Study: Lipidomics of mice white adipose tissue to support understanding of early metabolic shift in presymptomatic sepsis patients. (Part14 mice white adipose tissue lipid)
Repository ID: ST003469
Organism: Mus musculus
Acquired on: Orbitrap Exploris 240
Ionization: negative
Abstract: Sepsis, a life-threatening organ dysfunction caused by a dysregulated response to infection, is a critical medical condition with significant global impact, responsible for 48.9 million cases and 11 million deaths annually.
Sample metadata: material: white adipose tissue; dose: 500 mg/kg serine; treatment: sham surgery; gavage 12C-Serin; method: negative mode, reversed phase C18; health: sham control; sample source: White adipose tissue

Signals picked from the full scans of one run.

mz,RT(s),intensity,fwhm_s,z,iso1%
881.063,291,2.2e5,5,-,-
921.029,291,6.9e5,10,-,-
907.059,291,4.1e5,10,-,-
917.168,291,2.4e5,9,1,84
936.092,291,1.3e5,3,1,94
917.087,291,1.2e5,3,-,-
926.069,292,1.0e5,3,-,-
927.066,292,1.0e5,3,-,-
928.063,293,1.0e5,5,-,-
704.026,294,3.2e5,5,1,51
695.130,294,2.9e5,5,1,51
714.054,294,2.2e5,5,1,67
708.021,294,1.3e5,5,1,42
806.135,297,2.3e5,5,-,-
818.066,297,1.6e5,7,1,79
683.466,297,9.2e4,9,-,-
903.980,298,7.0e5,5,1,69
693.495,298,5.8e5,10,1,42
857.131,298,4.6e5,5,1,73
934.066,298,4.1e5,5,1,75
779.115,298,3.8e5,5,1,78
877.114,298,3.2e5,5,1,73
699.094,298,1.5e5,5,1,51
948.119,298,1.4e5,5,1,89
808.134,298,1.3e5,5,1,36
869.009,298,1.2e5,5,1,83
808.036,298,1.0e5,7,1,65
938.090,298,3.7e5,6,1,78
930.060,298,2.6e5,6,1,47
912.017,298,2.0e5,5,1,63
871.007,298,1.4e5,6,1,70
974.021,298,1.3e5,5,1,84
965.990,298,1.3e5,6,1,60
937.014,298,1.2e5,5,1,88
828.094,298,9.5e4,7,1,46
963.990,298,9.2e4,5,1,87
807.136,299,1.4e5,5,-,-
799.141,300,9.8e4,11,-,-
810.034,300,9.8e4,13,1,82
920.032,304,1.0e5,7,1,82
